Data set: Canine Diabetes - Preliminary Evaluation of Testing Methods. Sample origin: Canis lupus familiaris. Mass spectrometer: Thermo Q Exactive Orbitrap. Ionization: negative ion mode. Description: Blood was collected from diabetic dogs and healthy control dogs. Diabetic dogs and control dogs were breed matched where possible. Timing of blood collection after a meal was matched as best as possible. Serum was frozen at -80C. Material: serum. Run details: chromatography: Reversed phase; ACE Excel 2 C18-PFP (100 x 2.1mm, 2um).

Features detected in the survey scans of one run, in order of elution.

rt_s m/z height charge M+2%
993 140.9861 1.6e5 - -
993 116.9634 1.2e5 - -
993 116.7952 8.8e4 - -
995 305.2485 6.4e4 - -
996 766.5388 1.1e5 1 -
996 538.1271 3.6e4 - -
996 195.8109 3.4e4 - -
996 99.9253 3.0e5 - -
996 92.0843 6.4e4 - -
997 836.5831 3.3e4 - -
998 90.9331 8.7e4 - -
1000 132.0565 4.2e4 - -
1001 313.0783 3.7e5 1 16
1001 116.7988 4.1e4 - -
1001 240.0600 3.4e4 - -
1001 91.0216 3.3e4 - -
1001 655.1587 9.8e4 1 54
1002 902.5215 1.7e5 1 -
1002 185.9159 9.2e4 - -
1002 118.9922 5.7e4 - -
1002 176.8589 4.5e4 - -
1002 311.1685 4.1e4 - -
1002 284.8412 3.9e4 - -
1002 775.5981 3.9e4 - -
1003 92.0833 7.3e4 - -
1003 756.4824 4.0e4 1 -
1004 900.5073 4.6e4 - -
1005 108.0202 4.7e4 - -
1005 748.5283 3.5e4 1 -
1006 833.6063 1.1e5 1 -
1007 850.5605 2.2e5 1 -
1007 829.5792 1.8e5 - -
1007 138.8601 6.5e4 - -
1007 254.8517 5.0e4 - -
1008 99.9253 3.3e5 - -
1008 169.8340 1.8e5 - -
1008 853.5794 6.1e4 - -
1008 904.5284 5.7e4 - -
1008 83.9301 3.4e4 - -
1008 178.8151 3.3e4 - -
1009 174.8870 2.4e5 - -
1009 116.9619 1.6e5 - -
1009 167.8366 1.5e5 - -
1009 116.7953 9.2e4 - -
1009 100.9047 3.4e4 - -
1009 119.9076 9.0e4 - -
1009 210.8209 5.2e4 - -
1010 218.8532 3.5e5 - -
1010 141.9237 2.2e5 - -
1010 286.8409 8.2e4 1 -
1011 98.9389 2.6e5 - -
1011 820.5623 8.8e4 - -
1011 195.9057 4.3e4 - -
1012 104.9536 1.3e5 - -
1012 168.9893 5.7e4 - -
1012 102.9377 5.7e4 - -
1012 212.9790 5.2e4 - -
1012 332.8462 3.9e4 - -
1012 593.4784 3.6e4 1 -
1012 138.9706 3.3e4 - -
1012 320.8906 3.2e4 - -
1013 135.8947 3.9e5 - -
1013 132.9002 1.8e5 - -
1013 116.8949 1.6e5 - -
1013 121.9997 1.1e5 - -
1013 197.8078 5.6e4 - -
1013 150.9343 4.2e4 - -
1013 121.9440 3.5e4 - -
1013 137.8917 1.3e5 - -
1013 138.8905 1.3e5 - -
1013 113.9265 6.7e4 - -
1013 92.0850 6.4e4 - -
1013 82.9714 5.5e4 - -
1013 821.5661 4.9e4 1 -
1014 99.9253 3.1e5 - -
1014 856.6024 2.4e5 - -
1014 159.9390 2.2e5 - -
1014 171.8314 9.2e4 - -
1014 148.9387 8.9e4 - -
1014 208.8246 6.8e4 - -
1014 92.0826 5.1e4 - -
1014 182.9212 5.1e4 - -
1014 130.8780 4.5e4 - -
1014 170.9442 3.8e4 - -
1014 733.5010 3.7e4 - -
1014 140.8872 3.6e4 - -
1014 165.8944 3.4e4 - -
1015 112.9986 1.3e5 - -
1015 184.8969 7.4e4 - -
1015 164.8390 6.0e4 - -
1015 219.8534 5.1e4 - -
1015 100.0036 4.5e4 - -
1015 175.8872 3.5e4 - -
1016 102.9565 3.2e5 - -
1016 180.9729 1.8e5 - -
1016 163.8973 1.1e5 - -
1016 104.9287 1.0e5 - -
1016 89.0239 8.8e4 - -
1016 899.5815 5.4e4 - -
1016 201.9061 5.3e4 - -
1016 127.0147 5.2e4 - -
1016 92.9281 5.1e4 - -
1016 144.9916 4.1e4 - -
1017 129.9758 2.1e5 - -
1017 176.8841 8.3e4 - -
1017 128.9285 5.2e4 - -
1017 553.1314 4.4e4 - -
1017 141.0669 3.5e4 - -
1018 148.9186 3.5e5 - -
1018 162.9823 1.4e5 - -
1018 248.9602 9.3e4 - -
1018 262.9112 6.9e4 - -
1018 328.9036 6.7e4 - -
1018 264.8589 4.1e4 - -
1018 788.5448 3.9e4 - -
1018 197.9629 3.6e4 - -
1018 250.8873 3.3e4 - -
1018 194.9241 3.3e5 - -
1018 828.5747 3.0e5 - -
1018 161.9353 1.6e5 - -
1018 260.9160 1.6e5 - -
1018 898.5786 1.1e5 - -
1018 178.8424 8.4e4 - -
1018 176.8431 7.5e4 - -
1018 128.8815 6.6e4 - -
1018 196.0251 5.6e4 - -
1018 137.9864 5.1e4 - -
1018 195.8109 4.4e4 - -
1018 119.9241 3.6e4 - -
1018 354.8283 3.5e4 - -
1019 119.9469 8.3e4 - -
1019 180.8398 4.5e4 - -
1019 172.8710 4.0e4 - -
1019 155.8739 3.7e4 - -
1019 114.0195 3.5e4 - -
1021 163.0625 3.5e5 - -
1021 165.0413 3.2e5 - -
1021 126.0310 1.1e5 - -
1021 179.0574 8.9e4 - -
1022 145.0398 4.8e5 - -
1022 129.0207 4.4e5 - -
1022 156.0446 4.4e5 - -
1022 88.0062 4.0e5 - -
1022 171.0675 4.0e5 - -
1022 80.0249 4.0e5 - -
1022 183.0553 4.0e5 - -
1022 121.0406 3.9e5 - -
1022 94.0043 3.8e5 - -
1022 180.0316 3.8e5 - -
1022 148.0516 3.8e5 - -
1022 194.0471 3.7e5 - -
1022 111.0199 3.3e5 - -
1022 171.0312 3.2e5 - -
1022 93.0200 3.1e5 - -
1022 166.0158 3.0e5 - -
1022 183.0674 2.8e5 - -
1022 121.0157 2.7e5 - -
1022 97.0404 2.6e5 - -
1022 185.0468 2.4e5 - -
1022 171.0435 2.3e5 - -
1022 170.0363 2.2e5 - -
1022 164.0465 2.2e5 - -
1022 105.0206 2.1e5 - -
1022 195.0424 2.1e5 - -
1022 153.0206 2.1e5 - -
1022 172.0395 1.9e5 - -
1022 159.0432 1.9e5 - -
1022 198.0785 1.8e5 - -
1022 136.0151 1.8e5 - -
1022 82.0405 1.8e5 - -
1022 172.0517 1.8e5 - -
1022 198.0422 1.7e5 - -
1022 105.0093 1.7e5 - -
1022 183.0312 1.7e5 - -
1022 223.0737 1.6e5 - -
1022 77.0139 1.5e5 - -
1022 192.0315 1.5e5 - -
1022 187.0624 1.5e5 - -
1022 169.0281 1.5e5 - -
1022 184.0266 1.4e5 - -
1022 162.0310 1.4e5 - -
1022 162.0554 1.3e5 - -
1022 169.0156 1.3e5 - -
1022 167.0239 1.3e5 - -
1022 207.0424 1.2e5 - -
1022 221.0579 1.2e5 - -
1022 197.0469 1.2e5 - -
1022 161.0357 1.2e5 - -
1022 210.0781 1.1e5 - -
1022 210.0666 1.1e5 - -
1022 195.0673 1.1e5 - -
1022 177.0417 1.1e5 - -
1022 189.0417 1.1e5 - -
1022 191.0362 1.1e5 - -
1022 174.0549 9.9e4 - -
1022 212.0578 9.2e4 - -
1022 185.0344 8.9e4 - -
1022 196.0510 8.5e4 - -
1022 109.0167 8.4e4 - -
1022 160.0153 7.8e4 - -
